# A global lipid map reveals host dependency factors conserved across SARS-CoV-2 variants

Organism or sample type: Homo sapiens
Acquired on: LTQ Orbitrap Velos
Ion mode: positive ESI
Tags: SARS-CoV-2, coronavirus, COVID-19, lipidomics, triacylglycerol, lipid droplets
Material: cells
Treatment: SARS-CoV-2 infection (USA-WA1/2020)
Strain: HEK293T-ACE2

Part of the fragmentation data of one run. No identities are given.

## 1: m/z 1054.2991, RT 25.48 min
248.955 5
250.893 5
266.895 15
267.983 7
281.011 48
282.082 17
296.091 4
324.997 4
326.908 5
341.040 17
341.989 8
355.008 100
356.055 41
369.205 4
415.084 7
429.022 34
430.100 26
502.999 28
504.042 31
576.992 4
578.163 4
1037.982 4

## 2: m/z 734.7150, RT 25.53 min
161.069 4
184.073 100
289.222 5
315.283 4
367.286 4
399.387 6
424.484 8
446.254 9
518.765 4
534.488 9
552.299 4
594.224 9
595.458 13
608.533 11
644.561 4
658.717 21
672.845 5
680.741 5
690.375 5
716.145 5
716.788 14
717.651 51

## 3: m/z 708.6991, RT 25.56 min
168.012 8
201.240 16
223.100 19
371.256 11
382.999 10
419.500 11
496.678 12
503.438 9
565.699 12
571.271 13
581.336 14
582.377 42
596.486 24
606.344 19
607.362 12
632.679 100
650.614 72
654.364 37
665.014 11
690.906 11
691.668 8
708.697 35

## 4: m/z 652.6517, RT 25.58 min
247.110 3
265.238 3
519.572 6
616.544 5
632.642 4
633.440 2
634.706 100
635.588 13

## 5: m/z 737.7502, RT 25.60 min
262.749 6
378.198 19
418.305 6
451.497 6
455.454 8
465.371 7
496.663 6
543.613 13
548.468 15
567.666 18
571.001 8
593.945 7
597.364 25
606.842 12
616.693 9
639.719 6
650.727 28
663.679 7
701.527 8
702.530 100
719.709 29
720.644 25

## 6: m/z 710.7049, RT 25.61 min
173.163 35
218.177 36
247.249 68
343.275 40
350.400 49
411.276 81
437.529 36
439.347 48
449.926 30
493.599 30
498.345 43
500.491 61
543.607 61
549.571 41
573.352 32
577.770 44
620.854 63
634.653 86
657.801 31
690.034 34
692.881 72
693.689 100

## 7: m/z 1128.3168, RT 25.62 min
149.045 84
167.056 32
221.085 74
225.044 79
226.044 15
239.096 74
240.095 19
281.052 39
282.053 19
285.011 48
299.063 93
300.063 38
341.018 27
344.977 20
355.071 100
356.073 44
359.030 93
360.030 40
400.984 14
415.038 27
416.038 20
429.090 24

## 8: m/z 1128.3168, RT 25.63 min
147.067 5
149.045 68
167.056 26
207.034 5
221.085 65
225.044 78
239.096 58
266.999 7
281.052 38
285.011 38
295.106 6
299.063 94
341.019 34
344.978 18
355.071 100
359.030 93
400.986 18
415.039 27
418.996 13
429.091 25
460.956 4
475.009 7

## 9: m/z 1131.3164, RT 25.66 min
149.045 87
167.056 53
221.085 76
222.086 26
225.044 100
226.044 30
227.040 23
239.096 80
240.097 27
281.052 44
285.010 47
299.062 98
300.063 42
301.060 46
341.020 30
342.019 25
355.071 75
356.072 61
357.069 44
359.030 84
360.031 46
361.027 32

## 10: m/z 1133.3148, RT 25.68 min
266.996 21
280.967 46
281.992 23
283.016 32
326.935 16
341.045 24
341.984 35
342.992 34
343.961 23
354.998 64
356.022 57
357.012 100
357.972 65
429.065 74
430.017 84
431.022 94
431.993 95
433.069 51
503.134 16
504.024 18
505.104 22
506.139 29

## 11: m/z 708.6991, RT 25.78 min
147.110 11
159.104 13
175.146 8
187.153 12
235.287 8
291.191 7
319.283 7
375.441 7
387.182 10
447.328 10
456.354 7
465.156 8
476.423 8
544.970 8
581.342 12
582.345 100
595.349 14
596.394 58
623.618 9
663.706 12
690.767 33
691.604 40

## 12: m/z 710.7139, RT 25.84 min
235.160 14
257.108 18
289.177 31
301.224 15
311.344 95
409.291 13
412.148 14
430.281 20
439.665 27
443.262 12
447.263 31
452.356 15
551.417 48
561.495 60
584.445 20
585.619 15
587.326 24
598.223 41
601.500 28
652.784 100
692.747 52
705.089 30

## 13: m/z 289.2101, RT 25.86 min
59.078 13
107.117 11
121.011 30
156.034 62
161.090 16
166.211 7
175.162 30
184.872 24
189.223 16
195.010 8
197.180 46
198.202 14
217.004 8
229.172 68
247.112 26
250.906 39
254.245 86
261.291 42
271.274 100
272.265 41
284.149 6

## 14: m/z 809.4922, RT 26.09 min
277.266 3
291.322 3
340.067 18
361.412 3
417.410 43
435.390 100
457.532 3
549.440 3
559.526 4
611.476 3
623.200 3
625.378 4
682.627 2
684.746 3
750.623 17
752.135 4
756.750 4
774.639 2
788.888 3
791.376 5
792.286 17
793.880 6

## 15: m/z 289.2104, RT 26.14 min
81.061 7
106.054 8
143.029 11
147.068 4
156.202 10
161.125 24
166.094 32
170.102 3
191.143 9
193.230 5
198.163 5
199.108 6
201.215 8
202.182 13
208.175 19
229.130 31
253.267 72
254.201 19
261.302 77
271.169 100
272.167 57
284.113 15

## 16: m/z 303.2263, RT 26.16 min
102.091 25
127.167 8
161.166 6
171.132 6
173.114 4
181.230 11
189.224 14
203.057 9
211.123 11
215.212 9
225.052 6
243.254 11
245.035 6
254.985 9
257.254 36
259.216 13
261.199 14
262.253 7
267.225 17
285.249 100
287.040 14
288.259 8

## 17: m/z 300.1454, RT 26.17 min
109.084 6
128.039 8
135.107 5
138.162 4
141.090 11
159.983 9
165.010 5
168.075 3
172.180 3
186.855 7
190.006 7
211.994 8
225.253 18
240.013 35
242.275 5
256.005 9
265.241 7
270.267 7
282.320 50
283.312 100
286.177 12
295.220 4

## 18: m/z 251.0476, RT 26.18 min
109.044 6
111.085 5
117.143 5
118.115 40
119.078 22
123.084 5
132.057 94
133.176 66
141.078 7
152.109 7
175.160 3
177.079 10
191.186 12
204.256 8
206.113 7
209.161 9
215.183 24
223.247 18
224.207 6
233.266 100
234.173 4
236.059 5

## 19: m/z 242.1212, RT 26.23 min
154.154 12
179.185 11
182.145 46
183.027 13
196.214 14
200.179 5
206.263 13
209.943 5
214.155 18
224.159 100
225.243 48

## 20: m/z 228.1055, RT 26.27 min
151.174 4
167.105 7
168.152 19
170.053 3
171.171 3
172.114 8
175.214 2
182.155 21
184.181 7
187.031 76
193.182 20
209.261 13
211.097 100

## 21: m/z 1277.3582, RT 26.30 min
265.067 7
281.074 56
282.106 13
297.151 6
324.925 14
327.004 6
341.054 36
342.043 8
343.019 20
355.119 100
356.057 41
357.101 35
357.705 7
414.966 11
429.180 85
430.158 52
431.151 37
503.159 56
504.186 35
505.205 25
577.181 6
1244.287 9

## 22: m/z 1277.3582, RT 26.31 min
264.968 4
266.985 6
281.012 28
281.897 11
324.998 18
325.982 6
326.919 14
327.959 4
340.883 33
342.062 9
354.961 100
355.949 32
369.046 4
400.985 4
415.056 7
428.961 65
430.015 49
503.011 41
504.051 32
577.151 8
578.222 4
1243.064 6

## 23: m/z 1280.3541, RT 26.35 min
266.963 24
281.116 51
282.155 27
283.052 60
283.820 22
327.051 22
329.079 14
340.943 41
342.036 20
343.081 35
355.102 86
356.087 50
357.137 100
403.186 16
416.175 17
429.091 62
430.153 75
431.157 49
503.129 58
505.325 15
506.255 29
800.201 14

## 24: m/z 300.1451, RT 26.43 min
95.034 6
102.120 4
106.107 4
123.091 4
124.967 6
139.126 6
168.155 2
183.990 3
185.199 3
206.171 4
210.997 5
239.255 5
241.173 10
241.899 9
243.276 9
244.101 3
254.115 10
258.235 6
262.216 3
265.301 18
282.231 74
283.146 100

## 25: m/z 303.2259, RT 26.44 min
97.038 8
105.078 6
119.089 6
121.102 6
156.116 18
163.188 10
175.122 13
187.163 16
211.024 19
225.028 7
227.126 16
229.063 10
243.227 54
245.138 14
257.225 33
259.205 4
267.295 20
275.343 6
285.205 100
286.139 42
287.193 9
289.058 11

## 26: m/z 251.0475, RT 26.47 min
118.147 44
119.053 47
120.160 39
125.047 6
132.083 82
133.056 100
134.129 83
139.131 11
169.120 8
173.208 14
175.112 6
181.194 19
183.220 9
191.184 6
195.193 38
207.229 14
208.063 11
209.057 16
215.130 11
223.128 9
233.166 71
234.139 14

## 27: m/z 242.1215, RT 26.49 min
100.072 7
110.083 7
145.031 10
157.012 5
168.171 3
182.004 77
183.130 45
195.978 19
200.133 11
206.215 3
207.222 19
213.174 12
224.257 100
225.113 53
237.287 4

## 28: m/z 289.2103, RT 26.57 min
105.095 5
107.142 3
114.950 12
116.045 7
131.042 8
136.879 5
149.195 5
157.027 5
175.020 16
177.118 22
183.231 9
201.060 11
219.152 20
226.898 25
229.014 19
229.974 9
232.955 4
247.075 17
254.253 7
261.123 10
271.294 100
273.208 14

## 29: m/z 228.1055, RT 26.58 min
88.079 10
103.095 12
113.061 3
126.158 5
135.160 3
153.153 4
156.185 6
166.124 3
168.143 4
170.199 6
171.163 6
182.124 27
184.107 7
186.230 10
187.032 100
191.118 4
192.230 7
193.169 18
200.227 6
209.162 2
210.128 29
211.218 55

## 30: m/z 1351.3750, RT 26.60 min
281.031 23
282.071 12
295.074 5
324.970 17
325.910 7
326.914 8
340.948 50
341.888 9
343.026 11
354.984 99
355.985 50
356.992 28
369.119 7
415.124 6
416.091 6
429.003 100
430.094 54
431.063 38
503.081 26
504.240 19
505.173 16
1317.208 7

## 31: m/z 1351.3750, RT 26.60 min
280.953 20
282.082 6
297.092 3
324.978 18
326.065 8
326.970 11
340.882 51
341.935 21
355.019 100
355.967 39
369.083 5
415.153 5
415.961 3
428.451 10
429.123 92
430.063 59
503.105 32
504.189 22
576.531 4
577.404 3
1315.573 4
1317.970 4

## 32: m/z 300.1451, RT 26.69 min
126.952 2
130.884 4
161.061 3
168.134 8
170.076 4
201.183 5
212.096 5
225.150 11
227.217 7
229.171 4
239.279 8
240.227 24
241.089 6
243.292 16
244.103 4
244.728 4
250.264 7
258.224 18
272.226 8
281.319 5
282.284 46
283.167 100

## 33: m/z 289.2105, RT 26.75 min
121.106 9
131.138 61
135.088 10
142.090 26
157.068 20
173.102 27
175.201 78
185.174 14
197.202 20
205.254 11
229.230 100
230.187 91
231.217 11
242.263 26
245.144 30
246.120 11
247.239 16
251.085 6
260.256 47
261.319 58

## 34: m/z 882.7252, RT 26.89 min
191.036 5
196.924 9
244.178 7
271.151 9
311.758 6
313.291 10
325.229 10
337.084 5
381.266 5
406.208 4
419.386 5
426.261 8
445.354 9
478.472 6
535.487 17
536.581 52
537.565 26
619.380 6
623.659 15
631.468 19
793.788 7
865.855 100

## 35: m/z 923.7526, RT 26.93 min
253.202 13
268.224 13
283.328 14
346.069 21
505.423 10
548.308 17
549.668 17
573.519 23
576.632 15
595.493 35
600.514 13
604.603 23
641.596 19
643.106 14
669.632 14
673.598 20
677.602 13
838.688 10
865.730 70
905.733 18
906.972 100
923.764 97

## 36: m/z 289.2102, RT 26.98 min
107.062 31
127.033 8
135.931 6
145.100 19
172.154 13
175.098 31
183.180 19
189.201 7
197.110 9
215.229 27
228.814 29
230.126 29
234.132 33
244.291 4
247.179 9
248.173 10
253.173 100
254.125 18
255.243 6
271.327 96
272.312 57

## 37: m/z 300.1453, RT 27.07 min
98.106 5
111.107 3
114.055 6
143.171 9
167.122 4
170.168 5
184.211 10
206.142 5
209.001 10
212.199 11
222.057 13
239.198 14
240.078 15
243.162 4
254.124 15
258.798 4
265.157 6
268.087 5
270.980 7
272.139 14
282.199 100
283.192 78

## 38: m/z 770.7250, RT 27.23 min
201.078 3
469.443 29
496.520 7
497.404 100
551.539 11
579.572 9
751.003 3
752.030 5
753.114 7
753.736 8

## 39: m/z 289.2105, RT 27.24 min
93.083 5
104.070 4
147.092 5
163.091 5
167.049 8
183.200 37
187.233 9
197.106 13
209.063 15
215.142 10
219.175 19
228.240 16
229.051 49
230.273 14
230.989 30
244.173 70
253.080 21
254.169 25
271.329 100
272.216 5
274.124 22

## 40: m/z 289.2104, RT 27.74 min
88.094 70
107.051 4
133.101 12
145.124 16
151.049 18
158.935 14
166.162 29
174.907 45
188.128 4
190.014 8
224.959 12
228.182 34
229.220 59
243.157 12
245.297 54
254.282 15
271.131 100
272.186 90

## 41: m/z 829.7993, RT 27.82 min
523.855 100
524.717 2
570.299 60
571.144 78
812.762 11

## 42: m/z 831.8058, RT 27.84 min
95.086 12
96.089 4
97.102 4
109.102 5
110.105 3
121.101 3
124.120 4
135.117 3
225.222 13
226.225 10
254.287 4
272.297 7
273.301 6
274.305 5
299.258 2
489.393 3
523.475 11
524.477 35
525.480 33
570.549 22
571.552 80
572.555 100

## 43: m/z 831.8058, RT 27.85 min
523.536 8
524.516 25
525.508 21
570.623 33
571.639 100
572.595 99
813.906 3
814.786 7

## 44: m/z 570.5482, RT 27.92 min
121.085 2
123.089 4
125.047 3
135.072 10
137.082 4
149.121 4
151.189 4
153.061 2
158.167 5
163.172 3
172.179 5
207.262 4
225.154 53
254.267 27
272.282 100
272.893 4
299.268 13
327.303 3
328.319 16
371.267 12
496.583 12
553.518 6

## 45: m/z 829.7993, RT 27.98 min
523.496 13
524.473 23
569.762 4
570.601 53
571.527 100
813.784 5

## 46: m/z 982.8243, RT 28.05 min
289.003 4
291.298 6
351.271 3
357.096 6
381.405 6
431.013 5
556.333 4
637.696 100
639.772 4
647.352 5
649.748 9
650.563 7
653.520 5
654.658 12
695.542 5
697.475 26
698.416 6
699.615 3
700.458 16
711.496 4
726.455 7
965.831 62

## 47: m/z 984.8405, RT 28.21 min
271.097 11
504.293 11
510.659 7
599.557 13
637.780 39
639.438 34
640.162 34
641.710 12
654.688 12
679.708 11
680.838 7
697.649 15
700.622 22
701.700 34
702.718 49
704.750 11
707.715 16
727.682 29
728.605 36
845.764 9
929.681 10
967.769 100

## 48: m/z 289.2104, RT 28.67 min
85.066 11
106.140 5
117.137 3
131.042 2
145.088 4
152.846 7
161.176 5
163.103 4
172.125 4
175.028 32
180.030 2
198.087 10
229.071 37
231.186 5
243.288 15
245.290 13
251.282 2
254.145 21
271.314 100

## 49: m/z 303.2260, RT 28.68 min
95.107 23
145.126 14
172.153 5
179.182 8
189.073 13
206.810 10
225.218 35
229.165 36
232.064 3
246.054 9
250.255 7
257.317 65
258.231 29
260.240 5
267.264 21
271.253 4
272.120 4
285.203 100
286.252 28

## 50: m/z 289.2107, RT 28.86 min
81.041 12
107.089 22
109.055 4
158.078 23
175.012 30
179.163 20
188.085 15
189.201 20
204.021 12
211.141 8
217.179 12
227.179 5
231.237 5
243.196 29
245.026 13
247.185 70
261.240 11
271.196 100
272.313 85

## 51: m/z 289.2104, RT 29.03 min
88.124 77
129.035 6
145.001 21
147.183 7
151.137 11
175.053 100
191.228 24
194.155 14
195.162 14
201.144 7
205.162 17
221.179 24
229.055 24
230.208 21
230.986 17
233.199 14
243.238 19
246.113 8
247.222 22
261.193 10
271.242 84
271.996 19

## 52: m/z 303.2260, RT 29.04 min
143.185 11
153.104 12
155.043 4
156.192 13
165.185 14
185.204 3
205.251 9
213.082 6
215.115 6
229.247 4
231.160 3
243.276 6
244.006 18
245.047 13
257.186 9
258.319 8
260.807 3
265.252 5
267.322 13
285.236 100
286.075 19
287.161 3

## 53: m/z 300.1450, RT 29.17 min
71.092 4
97.112 3
99.129 3
105.135 4
106.131 4
116.950 3
153.117 11
173.208 6
183.079 3
199.104 22
206.215 19
208.203 11
240.214 30
241.207 19
254.307 20
256.096 4
258.200 7
259.010 6
264.278 12
268.306 14
282.276 55
283.084 100

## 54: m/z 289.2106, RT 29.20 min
107.126 28
119.094 8
124.092 26
131.165 24
134.974 24
143.065 48
152.977 18
161.066 44
174.970 75
190.167 28
217.097 12
219.123 33
229.109 43
230.273 5
235.201 16
243.220 68
247.215 8
261.189 15
269.294 7
271.237 100
272.340 23

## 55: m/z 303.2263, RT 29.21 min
102.114 16
109.987 8
134.985 8
156.070 11
159.174 17
161.102 12
177.099 11
187.076 23
193.060 7
201.230 15
205.184 13
212.249 11
225.201 35
243.217 15
260.273 14
261.059 30
262.058 9
267.236 43
276.228 14
285.253 100
286.207 39
287.116 62

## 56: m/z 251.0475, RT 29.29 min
109.138 3
120.122 8
121.123 12
132.119 100
135.128 5
137.027 10
140.990 6
149.166 12
151.057 4
153.161 9
161.195 3
162.121 9
174.982 5
177.189 5
190.935 4
193.058 22
195.048 8
205.215 15
233.173 93
233.914 21

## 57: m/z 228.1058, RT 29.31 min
152.188 9
157.198 4
168.112 3
169.897 5
175.190 5
181.894 17
184.111 10
186.016 4
187.033 100
192.146 22
198.161 8
209.225 6
211.125 61

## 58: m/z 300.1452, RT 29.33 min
112.986 12
127.910 10
133.154 5
138.109 14
140.111 6
142.026 5
150.126 10
169.120 8
183.168 5
198.201 7
198.934 13
212.011 12
226.204 19
240.101 25
255.144 11
258.233 28
264.269 7
265.192 7
268.126 11
282.107 67
283.233 100
283.912 14

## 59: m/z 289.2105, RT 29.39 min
88.055 100
159.208 9
175.121 26
187.096 9
195.161 14
205.162 15
211.176 4
215.260 9
219.132 20
227.154 9
229.049 28
230.103 8
231.135 28
235.173 5
247.101 29
254.304 20
261.321 29
270.726 13
272.151 9

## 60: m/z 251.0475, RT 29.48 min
95.094 3
120.126 7
123.165 14
132.143 93
133.145 100
134.162 48
143.065 10
151.185 6
165.109 7
175.150 7
191.132 12
192.997 3
205.240 8
206.171 7
207.160 11
209.056 18
232.217 7
233.235 83

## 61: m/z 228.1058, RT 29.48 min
97.087 12
99.071 7
113.000 4
152.188 12
168.027 29
170.041 4
184.025 8
186.896 100
188.979 14
190.109 4
191.159 5
193.205 38
198.252 4
209.254 4
211.177 74

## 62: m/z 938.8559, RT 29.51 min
333.365 3
572.684 9
599.623 10
603.669 29
606.834 4
625.693 10
626.679 13
627.868 35
628.800 93
631.712 10
632.555 4
633.960 7
642.767 10
653.768 50
654.716 100
655.671 53
656.654 45
659.640 5
681.837 7
682.526 3
684.572 6
921.249 15

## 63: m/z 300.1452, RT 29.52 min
67.097 4
83.071 14
86.046 4
97.100 11
125.117 6
128.135 8
148.001 6
160.092 8
168.162 7
185.942 6
195.204 7
213.004 17
225.221 13
242.148 19
245.755 6
254.262 8
257.240 3
258.926 3
265.256 25
268.211 8
282.205 46
283.164 100
